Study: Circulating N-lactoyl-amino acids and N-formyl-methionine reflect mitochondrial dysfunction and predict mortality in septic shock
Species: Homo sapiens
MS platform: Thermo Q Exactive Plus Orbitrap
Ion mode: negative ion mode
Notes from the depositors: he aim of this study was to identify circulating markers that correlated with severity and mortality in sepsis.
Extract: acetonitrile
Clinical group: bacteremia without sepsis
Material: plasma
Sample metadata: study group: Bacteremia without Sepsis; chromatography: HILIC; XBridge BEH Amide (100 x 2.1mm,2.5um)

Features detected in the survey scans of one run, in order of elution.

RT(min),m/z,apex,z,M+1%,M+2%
1.57,171.012,1.8e5,-,-,-
1.57,223.061,1.3e5,-,-,-
1.57,670.396,1.3e5,-,-,-
1.57,453.232,1.2e5,-,-,-
1.57,391.021,9.7e4,-,-,-
1.57,211.025,8.6e4,-,-,-
1.57,425.255,8.5e4,-,-,-
1.57,96.960,7.7e4,-,-,-
1.57,90.732,7.0e4,-,-,-
1.57,489.359,6.6e4,-,-,-
1.57,225.125,6.6e4,-,-,-
1.57,90.019,5.1e4,-,-,-
1.57,539.432,4.3e4,-,-,-
1.57,112.999,4.3e4,-,-,-
1.57,123.045,4.2e4,-,-,-
1.57,171.020,3.6e4,-,-,-
1.59,148.041,5.4e5,-,-,-
1.59,155.108,3.4e5,-,-,-
1.59,445.190,3.2e5,1,25,-
1.59,247.072,2.3e5,-,-,-
1.59,278.607,2.2e5,-,-,-
1.59,286.622,2.1e5,2,25,-
1.59,537.416,2.0e5,-,-,-
1.59,387.185,2.0e5,-,-,-
1.59,194.046,1.7e5,-,-,-
1.59,455.248,1.5e5,-,-,-
1.59,279.108,1.3e5,-,-,-
1.59,232.119,1.1e5,-,-,-
1.59,313.239,9.9e4,-,-,-
1.59,315.254,9.3e4,-,-,-
1.59,327.218,9.3e4,-,-,-
1.59,263.140,9.1e4,-,-,-
1.59,84.951,8.8e4,-,-,-
1.59,199.098,8.2e4,-,-,-
1.59,217.062,7.0e4,-,-,-
1.59,254.073,6.2e4,-,-,-
1.59,197.049,4.2e4,-,-,-
1.61,151.040,6.5e5,-,-,-
1.61,163.040,5.2e5,-,-,-
1.61,509.289,5.1e5,-,-,-
1.61,423.170,4.6e5,1,26,-
1.61,266.607,4.4e5,2,32,-
1.61,128.035,4.0e5,-,-,-
1.61,129.104,3.8e5,1,9,-
1.61,221.082,3.8e5,-,-,-
1.61,183.103,3.7e5,-,-,-
1.61,247.083,3.7e5,2,20,-
1.61,121.102,3.7e5,-,-,-
1.61,211.134,3.5e5,-,-,-
1.61,201.150,3.5e5,-,-,-
1.61,507.273,3.1e5,-,-,-
1.61,173.118,3.0e5,-,-,-
1.61,163.077,3.0e5,-,-,-
1.61,861.550,2.8e5,1,47,-
1.61,273.030,2.6e5,-,-,-
1.61,281.619,2.5e5,-,-,-
1.61,431.317,2.2e5,-,-,-
1.61,82.954,2.1e5,-,-,-
1.61,857.519,1.9e5,-,-,-
1.61,406.108,1.9e5,-,-,-
1.61,833.519,1.9e5,1,49,-
1.61,195.103,1.9e5,-,-,-
1.61,186.052,1.7e5,-,-,-
1.61,233.067,1.6e5,-,-,-
1.61,562.252,1.3e5,-,-,-
1.61,199.134,1.1e5,-,-,-
1.61,112.015,1.1e5,-,-,-
1.61,431.211,8.2e4,-,-,-
1.61,134.061,6.7e4,-,-,-
1.61,201.114,6.3e4,-,-,-
1.61,169.087,6.1e4,-,-,-
1.61,179.071,5.9e4,-,-,-
1.61,154.051,4.8e4,-,-,-
1.63,98.025,5.7e5,-,-,-
1.63,202.051,4.8e5,-,-,-
1.63,498.290,4.7e5,1,34,-
1.63,761.582,4.5e5,1,43,13
1.63,759.566,4.1e5,1,41,-
1.63,134.895,3.9e5,-,-,-
1.63,733.550,1.6e5,1,47,-
1.63,262.070,1.6e5,-,-,-
1.63,411.203,1.6e5,-,-,-
1.63,136.891,1.4e5,-,-,-
1.63,425.201,9.7e4,-,-,-
1.63,427.216,9.5e4,-,-,-
1.63,194.082,9.3e4,-,-,-
1.63,439.374,8.1e4,-,-,-
1.63,207.030,7.2e4,-,-,-
1.63,375.193,6.2e4,-,-,-
1.63,85.066,4.6e4,-,-,-
1.65,141.092,5.2e5,-,-,-
1.65,211.059,4.4e5,1,9,-
1.65,85.030,3.4e5,-,-,-
1.65,886.617,1.6e5,-,-,-
1.65,263.129,1.6e5,-,-,-
1.65,787.597,1.3e5,-,-,-
1.65,423.240,1.1e5,-,-,-
1.65,109.041,1.0e5,-,-,-
1.65,189.056,9.0e4,-,-,-
1.65,447.251,6.6e4,-,-,-
1.67,85.005,7.1e5,-,-,-
1.67,565.363,3.7e5,1,33,-
1.67,626.346,2.7e5,1,39,-
1.67,181.087,1.4e5,-,-,-
1.67,652.420,1.4e5,-,-,-
1.67,177.040,1.0e5,-,-,-
1.67,336.160,1.0e5,-,-,-
1.67,584.358,7.4e4,-,-,-
1.67,611.177,6.5e4,-,-,-
1.67,297.125,6.3e4,-,-,-
1.67,213.186,5.8e4,-,-,-
1.67,77.015,3.1e4,-,-,-
1.69,83.025,6.5e5,-,-,-
1.69,208.077,5.9e5,1,12,-
1.69,255.621,2.0e5,2,43,-
1.69,254.082,1.6e5,1,24,-
1.69,129.039,1.5e5,-,-,-
1.69,142.095,1.3e5,-,-,-
1.69,585.331,1.1e5,-,-,-
1.69,384.145,1.0e5,-,-,-
1.69,197.082,8.8e4,-,-,-
1.69,159.045,8.8e4,-,-,-
1.69,460.000,8.4e4,-,-,-
1.69,583.339,7.8e4,-,-,-
1.69,74.025,7.5e4,-,-,-
1.69,253.135,6.1e4,-,-,-
1.69,650.404,6.0e4,-,-,-
1.69,147.947,3.0e4,-,-,-
1.71,449.255,3.5e5,1,28,-
1.71,561.331,3.5e5,1,30,-
1.71,646.219,2.7e5,-,-,-
1.71,510.253,2.4e5,1,30,40
1.71,563.347,2.1e5,-,-,-
1.71,568.363,1.7e5,1,40,-
1.71,344.052,9.3e4,-,-,-
1.71,129.084,8.7e4,-,-,-
1.71,600.332,8.6e4,-,-,-
1.71,190.033,8.5e4,-,-,-
1.71,648.389,7.4e4,-,-,-
1.71,99.987,6.2e4,-,-,-
1.71,129.026,6.1e4,-,-,-
1.71,129.037,5.9e4,-,-,-
1.71,481.281,4.7e4,-,-,-
1.71,253.615,4.6e4,-,-,-
1.71,516.391,4.4e4,-,-,-
1.71,141.067,3.8e4,-,-,-
1.73,480.309,5.9e5,1,30,-
1.73,624.388,3.6e5,1,37,-
1.73,556.326,2.6e5,-,-,-
1.73,540.331,2.2e5,1,44,-
1.73,581.321,1.0e5,-,-,-
1.73,370.135,8.1e4,-,-,-
1.73,530.301,6.2e4,-,-,-
1.73,130.095,5.1e4,-,-,-
1.73,112.004,4.1e4,-,-,-
1.75,557.321,5.0e5,1,29,-
1.75,478.295,2.8e5,1,27,-
1.75,552.331,2.0e5,1,31,-
1.75,512.269,1.5e5,1,29,-
1.75,185.155,4.0e4,-,-,-
1.75,84.029,2.9e4,-,-,-
1.77,476.278,4.5e5,1,25,-
1.77,92.026,5.8e4,-,-,-
1.77,821.567,4.7e4,-,-,-
1.77,257.070,4.5e4,-,-,-
1.77,262.572,4.0e4,-,-,-
1.77,110.036,3.0e4,-,-,-
1.79,133.992,5.2e5,-,-,-
1.79,117.030,3.7e5,-,-,-
1.79,452.279,3.2e5,1,20,-
1.79,281.101,1.4e5,-,-,-
1.79,214.033,1.0e5,-,-,-
1.79,263.023,9.7e4,-,-,-
1.79,819.553,9.0e4,-,-,-
1.79,601.134,6.6e4,-,-,-
1.79,526.315,6.0e4,-,-,-
1.79,194.043,3.8e4,-,-,-
1.79,424.173,3.2e4,-,-,-
1.79,398.124,3.2e4,-,-,-
1.81,129.092,4.5e5,-,-,-
1.81,129.040,1.1e5,-,-,-
1.81,128.072,7.4e4,-,-,-
1.81,161.914,6.0e4,-,-,-
1.81,153.019,3.0e4,-,-,-
1.81,139.051,2.9e4,-,-,-
1.83,129.007,3.9e5,1,6,-
1.83,394.056,3.6e5,1,15,-
1.83,177.103,2.6e5,-,-,-
1.83,885.550,1.5e5,-,-,-
1.83,179.058,1.5e5,-,-,-
1.83,206.048,7.3e4,-,-,-
1.83,216.078,7.3e4,-,-,-
1.83,200.093,7.2e4,-,-,-
1.83,172.088,6.5e4,-,-,-
1.83,458.003,6.3e4,-,-,-
1.83,411.203,6.2e4,-,-,-
1.83,300.131,4.5e4,-,-,-
1.83,461.124,4.0e4,-,-,-
1.83,789.612,3.5e4,-,-,-
1.83,313.079,3.4e4,-,-,-
